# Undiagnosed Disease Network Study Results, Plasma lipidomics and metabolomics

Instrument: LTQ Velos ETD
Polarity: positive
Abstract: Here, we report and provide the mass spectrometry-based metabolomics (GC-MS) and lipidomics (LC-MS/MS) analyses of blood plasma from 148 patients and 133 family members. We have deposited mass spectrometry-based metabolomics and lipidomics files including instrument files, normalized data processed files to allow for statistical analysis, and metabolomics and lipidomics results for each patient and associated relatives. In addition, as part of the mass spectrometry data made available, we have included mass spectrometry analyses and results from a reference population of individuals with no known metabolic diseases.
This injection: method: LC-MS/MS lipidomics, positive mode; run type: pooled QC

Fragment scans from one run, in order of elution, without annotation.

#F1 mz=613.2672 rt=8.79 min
strong (>30%): 313.1195 557.2061 613.2681
medium (5-30%): 181.0259 227.0467 245.0936 283.1090 369.1823 501.1436
weak (<5%): 189.0310

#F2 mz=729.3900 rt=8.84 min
strong (>30%): 327.2261 328.2307 614.2722
medium (5-30%): 192.9208 232.2462 267.1145 457.8051 518.2209 532.3376 670.3423

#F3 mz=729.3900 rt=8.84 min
strong (>30%): 669.4657 670.3373 671.3831 711.4970
medium (5-30%): 327.2421 617.4467 644.4617 647.3427 653.1439 712.5689

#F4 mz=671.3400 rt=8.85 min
strong (>30%): 369.1821 370.1852 371.1879 558.2089 559.2114 614.2712 615.2744 671.3358
medium (5-30%): 181.0258 314.1230

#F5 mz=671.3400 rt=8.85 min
strong (>30%): 614.3297 615.2521
medium (5-30%): 370.1683 558.2097 559.2195 613.3234
weak (<5%): 369.1877 371.2481 654.5804

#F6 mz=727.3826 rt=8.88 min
strong (>30%): 327.2392 669.3757
medium (5-30%): 328.3196 449.3081 607.4835 644.3679 667.4938 668.7248 670.9787 709.4557

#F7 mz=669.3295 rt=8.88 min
strong (>30%): 313.1194 369.1821 557.2058 613.2678 669.3306
medium (5-30%): 181.0258 245.0935 283.1089
weak (<5%): 383.1978 501.1436

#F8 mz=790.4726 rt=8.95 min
strong (>30%): 605.6474 707.5154 708.5983 771.9298 772.6990 773.6765
medium (5-30%): 546.4404 591.4161 731.5096 732.5054

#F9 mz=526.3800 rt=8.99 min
strong (>30%): 104.1066 184.0729 185.0765
medium (5-30%): 105.1099 186.0772 508.3654 526.3760
weak (<5%): 507.3629

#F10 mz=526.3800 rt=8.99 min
strong (>30%): 507.4210 508.3654
medium (5-30%): 184.0764 185.0843
weak (<5%): 506.6035

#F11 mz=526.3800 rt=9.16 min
strong (>30%): 104.1066 184.0730 185.0766 526.3763
medium (5-30%): 105.1099 186.0774 508.3658
weak (<5%): 343.3108

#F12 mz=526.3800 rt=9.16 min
strong (>30%): 184.0637 507.4424 508.3594
medium (5-30%): 185.0374
weak (<5%): 186.0491 506.3240 509.2786

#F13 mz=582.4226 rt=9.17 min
strong (>30%): 524.3666 565.4542
medium (5-30%): 283.3124 526.2594 564.5919

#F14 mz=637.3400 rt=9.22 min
strong (>30%): 353.1873 581.2807 637.3405
medium (5-30%): 165.0309 241.0622 297.1247 525.2190
weak (<5%): 229.0987 239.0829

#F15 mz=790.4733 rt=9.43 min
strong (>30%): 772.5296 773.5507
medium (5-30%): 591.3349 605.6041 705.3368 707.8194 730.1280 731.1053 732.3605 782.2868

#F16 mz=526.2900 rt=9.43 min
strong (>30%): 465.2346 526.2869
medium (5-30%): 104.1066 167.9796 184.0732 185.0768
weak (<5%): 133.0859 185.9899 186.0776 483.2458

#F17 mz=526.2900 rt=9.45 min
strong (>30%): 465.2544
medium (5-30%): 327.1965 508.4053 509.4008
weak (<5%): 167.9429 184.0046 466.1726 482.5231 507.4096

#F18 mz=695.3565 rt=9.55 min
strong (>30%): 635.3325 637.3909 677.5199 685.9196
medium (5-30%): 457.2436 575.1019 628.3470 650.9647 678.5198 686.8368

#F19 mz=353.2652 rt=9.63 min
strong (>30%): 279.3214 293.2541 335.3773
medium (5-30%): 253.2753 255.1283 289.1842 295.1974 307.1511 325.3706 336.3084

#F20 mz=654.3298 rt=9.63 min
strong (>30%): 542.1598 598.2224
medium (5-30%): 164.9200 310.2818 329.0967 409.0626 410.0663 541.1563 597.2170 637.3038

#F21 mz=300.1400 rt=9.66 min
strong (>30%): 283.2054
medium (5-30%): 136.0878 148.0606 216.0954 239.9711 241.0905 244.2593 256.1775 264.1534
weak (<5%): 163.1169

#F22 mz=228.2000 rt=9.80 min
strong (>30%): 175.1573 193.1540 211.1706
medium (5-30%): 210.2531
weak (<5%): 147.1116

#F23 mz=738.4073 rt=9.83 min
strong (>30%): 738.4069
medium (5-30%): 213.1248 548.2725
weak (<5%): 191.1427 530.2620 532.2775

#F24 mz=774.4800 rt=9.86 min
strong (>30%): 689.2220 699.4807 700.5021 714.3207 756.5892 757.5874
medium (5-30%): 687.3910 715.2529 718.4540 738.2575

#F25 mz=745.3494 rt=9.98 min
strong (>30%): 184.0729
medium (5-30%): 124.9989 133.0857 177.1117 575.1663 631.2339 687.2951
weak (<5%): 169.0256 185.0753 387.1483

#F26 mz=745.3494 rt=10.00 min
strong (>30%): 687.3281 727.5748 728.5607
medium (5-30%): 184.0907 663.2099 684.9902 685.7772
weak (<5%): 313.3788 503.2507 603.4832

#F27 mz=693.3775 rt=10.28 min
strong (>30%): 128.9531 164.9200 184.0730 611.4055 674.3700 675.3776
medium (5-30%): 138.0019 402.4421 471.2646 498.2881

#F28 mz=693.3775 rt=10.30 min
strong (>30%): 611.4839 633.2703 634.6342 635.4481 675.4161 676.4550
medium (5-30%): 608.5134 610.4905 674.5811 685.0972

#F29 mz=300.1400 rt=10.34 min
strong (>30%): 240.2704 265.1180 283.2440
medium (5-30%): 147.0626 168.1970 176.0253 187.0380 244.1827 269.2434 276.8834

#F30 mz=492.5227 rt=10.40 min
strong (>30%): 173.0329
medium (5-30%): 114.9798 132.0065 156.0065 434.4706
weak (<5%): 132.9905 492.5238

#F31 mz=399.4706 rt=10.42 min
strong (>30%): 299.1441 311.2787 358.4236
medium (5-30%): 199.0767 255.1866 273.1624 353.3315 359.0369 381.2805 382.3312

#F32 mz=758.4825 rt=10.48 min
strong (>30%): 184.0728
medium (5-30%): 281.0506 341.0187 415.0392 685.7787 687.8394
weak (<5%): 292.9026 367.1663 487.9330 758.4838

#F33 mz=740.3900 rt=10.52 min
strong (>30%): 740.3911
medium (5-30%): 309.2772 550.2483 557.4218
weak (<5%): 108.0373 229.1440 237.0036 323.7358 549.2529 653.7495

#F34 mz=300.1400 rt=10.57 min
strong (>30%): 58.9220 209.2261 215.9333 243.0792 245.2442 258.9122 264.1012 265.3336 270.1879 285.3292

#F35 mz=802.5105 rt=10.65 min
strong (>30%): 717.0627 717.7223 720.6409 742.5897 743.6132 744.5540 745.4158 783.8815 784.7563 785.6320

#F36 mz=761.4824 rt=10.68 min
strong (>30%): 184.0730 219.1739
medium (5-30%): 164.9201 179.1062
weak (<5%): 163.1107 185.0760

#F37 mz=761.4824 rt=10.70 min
strong (>30%): 219.1268
medium (5-30%): 203.1260 632.3389 688.5067 743.6855 744.4829
weak (<5%): 520.2953 575.8022 687.8321 703.5451

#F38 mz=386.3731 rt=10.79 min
strong (>30%): 368.2659
medium (5-30%): 256.2961 297.3075 304.8617 326.1006 327.2161 341.3555 345.3694 350.8732 369.2530

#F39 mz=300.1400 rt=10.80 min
strong (>30%): 242.2052 282.3133 283.3081
medium (5-30%): 137.1343 189.0363 212.1992 216.2415 238.2834 240.3008
weak (<5%): 171.1073

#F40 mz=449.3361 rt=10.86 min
strong (>30%): 389.1620 431.3252 449.3424
medium (5-30%): 279.3318 291.1674 366.9336 390.0986 391.1374 393.2042 432.3540

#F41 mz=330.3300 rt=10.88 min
strong (>30%): 312.3427 313.3030

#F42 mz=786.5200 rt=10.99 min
strong (>30%): 184.0730
medium (5-30%): 128.9532 133.0848 164.9206 219.1747 309.2768 311.2928 350.1707 701.4011
weak (<5%): 255.8521

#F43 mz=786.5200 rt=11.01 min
strong (>30%): 350.1726 568.3937 701.2821 768.6355 769.5348
medium (5-30%): 184.0611 705.2515 726.4196 727.5261 728.6635

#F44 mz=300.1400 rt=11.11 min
strong (>30%): 240.2405 283.2103
medium (5-30%): 187.1143 200.1307 201.1721 241.0431 242.2288 264.0443 271.9902 282.1778

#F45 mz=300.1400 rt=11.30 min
strong (>30%): 168.1227 240.1195 282.3447 283.2907
medium (5-30%): 108.0373 236.2139 241.0046 258.9142 277.0105 291.8405

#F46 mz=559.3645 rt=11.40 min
strong (>30%): 523.4617 541.4838
medium (5-30%): 411.3979 415.4067 417.3875 461.4464 475.4306 499.1243 503.2338 542.4939

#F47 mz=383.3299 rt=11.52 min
strong (>30%): 323.0330 365.3124
medium (5-30%): 157.0898 163.1675 295.1924 325.2346 326.9953 341.2662 351.4312 366.2807

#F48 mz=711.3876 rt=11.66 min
strong (>30%): 447.1692 653.3356
medium (5-30%): 117.0097 245.0912 353.1870 383.1958 391.1048 417.1587 457.2322 626.4208

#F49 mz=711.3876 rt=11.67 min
strong (>30%): 653.3398
medium (5-30%): 626.3587 651.0880
weak (<5%): 457.3030 625.5202 629.3162 652.1965 675.2911 693.6202 703.0596

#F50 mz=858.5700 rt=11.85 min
strong (>30%): 798.5012 802.5631 840.6794
medium (5-30%): 773.1961 776.4600 800.0162 801.2562 814.3423 822.7489 841.6328

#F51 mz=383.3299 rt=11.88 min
strong (>30%): 383.3251
medium (5-30%): 247.2831 365.3089
weak (<5%): 157.1720 163.1081 175.1156 271.3124 325.1436 327.0139 366.3704

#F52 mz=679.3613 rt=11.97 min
strong (>30%): 661.5292 662.5029
medium (5-30%): 531.9073 537.4351 594.9650 597.5752 620.9117 621.7186 635.6839 647.5084

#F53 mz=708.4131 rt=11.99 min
strong (>30%): 621.4210 622.3782
medium (5-30%): 184.0971 623.3631 626.8105 649.2936 689.7974 690.6609 691.5720 697.3547

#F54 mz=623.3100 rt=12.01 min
strong (>30%): 433.1537 434.1566 623.3161
medium (5-30%): 147.1167 244.9970 377.0909 378.0943 435.1590
weak (<5%): 148.1199 295.1090

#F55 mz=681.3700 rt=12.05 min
strong (>30%): 621.3395 622.3647 673.0532
medium (5-30%): 262.2818 399.6794 501.5385 518.6923 639.3226 662.5917 663.5883

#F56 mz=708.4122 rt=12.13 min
strong (>30%): 622.4900
medium (5-30%): 532.4329 588.7950 621.4159 623.5850 627.3823 648.0105 649.0233 691.6940 698.9474

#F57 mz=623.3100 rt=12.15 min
strong (>30%): 433.1533 434.1563 623.3158
medium (5-30%): 147.1165 244.9967 377.0906 378.0937 435.1584
weak (<5%): 148.1200 566.2498

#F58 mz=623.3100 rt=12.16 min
strong (>30%): 434.1298 511.2301 566.2878 567.2667 623.3085
medium (5-30%): 272.2200 336.1948 433.1633 435.1854 510.2208

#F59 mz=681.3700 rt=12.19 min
strong (>30%): 262.3196 500.5908 621.4327 622.4100 673.1192
medium (5-30%): 501.5786 518.3096 599.6215 623.3858 639.5445

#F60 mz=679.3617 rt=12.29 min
strong (>30%): 661.5239 662.5364
medium (5-30%): 359.2652 508.1904 597.2760 619.4345 620.6643 621.5972 623.5013 630.8478

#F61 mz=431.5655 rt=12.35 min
strong (>30%): 131.0320
medium (5-30%): 297.2651 298.2736 398.6606
weak (<5%): 132.0526 174.1391

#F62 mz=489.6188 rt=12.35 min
strong (>30%): 204.9806 317.1053
medium (5-30%): 128.9537 164.9199 171.8280 222.9917 291.1261 335.1165 401.7836
weak (<5%): 104.1302

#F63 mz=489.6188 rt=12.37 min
strong (>30%): 317.1851 377.1507 471.2819 472.3887 481.3583
medium (5-30%): 405.0360 429.1732 431.1966 431.8399 480.6888

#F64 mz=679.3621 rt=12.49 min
strong (>30%): 661.4526 662.5476
medium (5-30%): 309.2444 597.1706 619.3815 621.3948 643.4039 665.7833
weak (<5%): 177.2086 636.9698

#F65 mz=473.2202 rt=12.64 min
strong (>30%): 361.1919 417.1582 417.2547 473.2213
medium (5-30%): 117.0101 147.0206 172.1150 305.0326 305.1292 361.0958

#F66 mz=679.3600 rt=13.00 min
strong (>30%): 661.4556 662.5629
medium (5-30%): 597.2546 619.5689 621.1608 643.1481 670.7033
weak (<5%): 594.3055 618.6187 635.0737

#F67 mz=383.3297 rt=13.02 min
strong (>30%): 365.2838
medium (5-30%): 157.1358 163.1955 175.1484 191.1554 247.1856 253.2016 322.7059 323.3155 366.2986

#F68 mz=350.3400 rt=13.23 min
strong (>30%): 171.0771 218.1286
medium (5-30%): 143.1598 332.3031

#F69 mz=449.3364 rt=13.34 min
strong (>30%): 431.1991 449.3430
medium (5-30%): 142.1186 290.2498 291.1802 365.0295 366.9238 389.1256 403.2800 432.2209

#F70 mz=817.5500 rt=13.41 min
strong (>30%): 282.9780
medium (5-30%): 535.4520 557.5372 800.5027 817.5503
weak (<5%): 265.0222 575.5158 757.6768 759.5674 799.2307

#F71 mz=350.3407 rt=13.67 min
strong (>30%): 86.0794 171.1001 218.0808
medium (5-30%): 115.1026 143.1103 144.1550 182.1860 332.2775
weak (<5%): 154.1136 294.2832

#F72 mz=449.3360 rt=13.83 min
strong (>30%): 141.1547 291.2596 309.1434 389.0175 431.3132 432.4132
medium (5-30%): 290.2339 393.2123 440.1248 440.8676

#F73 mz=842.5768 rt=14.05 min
strong (>30%): 737.6171 757.4126 782.4029 783.4149 824.5701
medium (5-30%): 760.6472 761.4252 787.5176 798.3940 825.2988

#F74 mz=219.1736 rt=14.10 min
strong (>30%): 203.0654 219.1721
medium (5-30%): 149.0522 159.0466 178.0862
weak (<5%): 185.2057 203.8526

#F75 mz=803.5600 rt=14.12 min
strong (>30%): 219.1738 220.1772
medium (5-30%): 184.0731 221.1803
weak (<5%): 145.8401 175.7841 257.0058 445.8362 573.1115 696.4229

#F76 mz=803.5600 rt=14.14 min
strong (>30%): 219.1194 220.1232 786.4580
medium (5-30%): 203.1469 221.0959 729.2945 730.4355 785.6798
weak (<5%): 204.1201 561.2651

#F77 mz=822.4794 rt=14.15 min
strong (>30%): 604.2999 766.4035
medium (5-30%): 386.0864 518.3156 548.2855 762.6361 763.4866 804.5883 805.4858
weak (<5%): 739.8840

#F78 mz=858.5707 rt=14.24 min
strong (>30%): 640.3519 713.5249 773.3135 778.5255 798.5544 800.5762 822.5125 840.6690
medium (5-30%): 814.2971 841.7695

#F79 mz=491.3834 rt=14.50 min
strong (>30%): 128.9533 164.9204 252.2653 332.0617 357.1441 370.3092 371.1612 459.9449 472.4563 473.4518

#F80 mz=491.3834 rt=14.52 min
strong (>30%): 408.9439 431.2039 472.6602 473.4758 483.0995
medium (5-30%): 253.2928 371.3068 375.1913 433.1194 455.3949

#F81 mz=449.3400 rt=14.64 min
strong (>30%): 141.1600 142.1334 290.1269 291.2084 308.2526 309.2601 431.2666
medium (5-30%): 288.9265 366.9032 388.9784

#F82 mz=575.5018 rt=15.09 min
strong (>30%): 575.4957
medium (5-30%): 175.1217 239.1963 245.1990 263.2220 319.2378 501.4441
weak (<5%): 149.0922 163.0807 519.5529

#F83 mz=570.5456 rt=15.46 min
strong (>30%): 225.2012 272.2908
medium (5-30%): 135.0463 254.2958 271.3201 328.3369 371.2203 496.4867 552.5269 553.4327

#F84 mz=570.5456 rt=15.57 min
strong (>30%): 225.2029 272.2809
medium (5-30%): 135.0923 137.1576 254.2929 328.3492 514.4612 553.4198
weak (<5%): 121.1628 371.2677

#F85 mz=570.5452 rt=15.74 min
strong (>30%): 225.1639 272.2834 514.2564
medium (5-30%): 123.1403 135.1105 254.2635 271.2901 328.3335 496.6593 553.4579

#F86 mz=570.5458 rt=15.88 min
strong (>30%): 225.1741 272.2870
medium (5-30%): 135.0831 149.1361 254.3148 328.3172 496.4813
weak (<5%): 123.0851 137.1227 207.1934

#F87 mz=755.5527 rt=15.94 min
strong (>30%): 184.0730
medium (5-30%): 185.0766 514.4586 570.5466 572.5004 638.4513
weak (<5%): 124.9997 697.5244

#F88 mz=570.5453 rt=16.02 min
strong (>30%): 225.1666 272.2930
medium (5-30%): 123.1302 135.0928 149.1241 254.2969 271.3073 328.3366
weak (<5%): 137.1785 207.2070

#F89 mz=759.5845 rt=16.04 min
strong (>30%): 184.0248 281.0250 282.1270 430.1457 431.0623 503.0974 504.1470 570.5452 574.5136 701.6044

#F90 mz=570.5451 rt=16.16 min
strong (>30%): 272.2932 570.5467
medium (5-30%): 225.1671 254.2541 328.3086 496.5340
weak (<5%): 123.1612 135.0740 149.0379 271.2903

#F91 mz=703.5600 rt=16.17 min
strong (>30%): 184.0186
medium (5-30%): 185.0311 186.0101 684.5871 685.5810

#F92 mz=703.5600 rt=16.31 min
strong (>30%): 184.0806
medium (5-30%): 185.0562 186.0553 684.6093 685.6122

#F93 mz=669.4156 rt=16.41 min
strong (>30%): 611.4387
medium (5-30%): 283.3227 544.4288 609.5705 613.3798 634.3523 647.5115 651.5419 652.4901 660.6005

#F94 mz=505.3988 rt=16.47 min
strong (>30%): 487.5074 496.9162
medium (5-30%): 371.3738 421.1068 445.3179 446.1629 447.2560 449.1747 488.5121 497.5677

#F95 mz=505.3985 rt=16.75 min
strong (>30%): 487.4582 496.8662 497.4978
medium (5-30%): 131.0823 445.3834 447.3007 463.3444 474.9853 488.4369 499.8404

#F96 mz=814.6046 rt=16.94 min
strong (>30%): 184.0730 631.4689
medium (5-30%): 146.9817 502.3251 609.4872 755.4572
weak (<5%): 278.0789 373.3989 505.3696 573.7338

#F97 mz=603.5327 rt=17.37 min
strong (>30%): 603.5397
medium (5-30%): 245.2155 263.2284 267.1800 319.2317 529.5697
weak (<5%): 163.2027 175.1430 249.2394 341.3447

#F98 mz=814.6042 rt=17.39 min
strong (>30%): 184.0729
medium (5-30%): 502.3289
weak (<5%): 124.9983 170.9404 458.2320 503.3361 629.5480 673.5223 694.4423 796.5649

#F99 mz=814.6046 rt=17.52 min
strong (>30%): 184.0728 502.3279
medium (5-30%): 503.3299 673.5102
weak (<5%): 102.8634 124.9991 504.3491 524.3199 525.3282 597.1245

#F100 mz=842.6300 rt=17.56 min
strong (>30%): 804.5807 805.6595
medium (5-30%): 502.3724 600.3176 603.6100 757.5484 782.6802 783.5699 784.5613 806.6175

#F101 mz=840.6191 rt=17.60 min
strong (>30%): 781.4706 782.5532
medium (5-30%): 502.4419 657.4510 780.4350 804.6562 805.6194 822.4583
weak (<5%): 476.3384 655.6048

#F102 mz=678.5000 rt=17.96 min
strong (>30%): 184.0730 537.4775
medium (5-30%): 133.0855 291.2311 535.4713 536.4744
weak (<5%): 109.1006 209.1898 210.1925 247.2057

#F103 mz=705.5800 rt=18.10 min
strong (>30%): 184.0729
medium (5-30%): 185.0764 186.0772

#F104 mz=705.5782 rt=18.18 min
strong (>30%): 184.0753
medium (5-30%): 185.0753 186.0490
weak (<5%): 187.1280 689.6332

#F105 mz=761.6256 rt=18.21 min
strong (>30%): 184.0410 523.2928 578.4647 620.7280 702.4459 703.5917 743.6370 744.6476
medium (5-30%): 462.9138 634.2136

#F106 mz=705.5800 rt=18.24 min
strong (>30%): 184.0710
medium (5-30%): 185.0497 186.0361 686.5726 687.5940

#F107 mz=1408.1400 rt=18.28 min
strong (>30%): 703.6053 704.6005 886.6415 887.6621
medium (5-30%): 705.5892 888.6438
weak (<5%): 685.6323 686.6285 717.6018 718.6753

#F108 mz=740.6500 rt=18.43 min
strong (>30%): 184.0563
medium (5-30%): 185.0388 186.0526 722.6762
weak (<5%): 599.5217 710.7335 740.6564

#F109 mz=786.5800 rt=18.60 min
strong (>30%): 184.0730 185.0766 186.0774
medium (5-30%): 124.9996 187.0809
weak (<5%): 645.4836

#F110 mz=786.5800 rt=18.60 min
strong (>30%): 184.0711 185.0217 186.0258
medium (5-30%): 187.0033 645.5510 743.4512

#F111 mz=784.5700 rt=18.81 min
strong (>30%): 184.0378
medium (5-30%): 185.0794 186.0715 724.4731 725.5362
weak (<5%): 644.8273 723.4184

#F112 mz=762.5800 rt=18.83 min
strong (>30%): 184.0731 185.0766 186.0774
medium (5-30%): 187.0809
weak (<5%): 124.9996

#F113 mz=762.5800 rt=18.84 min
strong (>30%): 184.0289 185.0274 186.0287
medium (5-30%): 187.0364

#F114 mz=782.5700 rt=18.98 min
strong (>30%): 184.0450 722.5139 723.4995
medium (5-30%): 598.5687 599.5027 721.5522
weak (<5%): 597.5908

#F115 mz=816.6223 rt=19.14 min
strong (>30%): 184.0464
medium (5-30%): 550.3481 674.7905 675.6364 757.5612 758.6782
weak (<5%): 502.4459 504.3676 506.4276 799.6592

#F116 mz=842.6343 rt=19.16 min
strong (>30%): 146.9816 184.0728 659.4989
medium (5-30%): 637.5161 783.4906
weak (<5%): 195.0503 313.2106 439.6954 513.2415 663.2148

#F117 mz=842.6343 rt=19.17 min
strong (>30%): 783.5264 784.6190
medium (5-30%): 659.6016
weak (<5%): 184.0916

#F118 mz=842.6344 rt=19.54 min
strong (>30%): 783.6414 784.6348
medium (5-30%): 184.0742
weak (<5%): 550.3961 659.5794 782.6890 785.3079
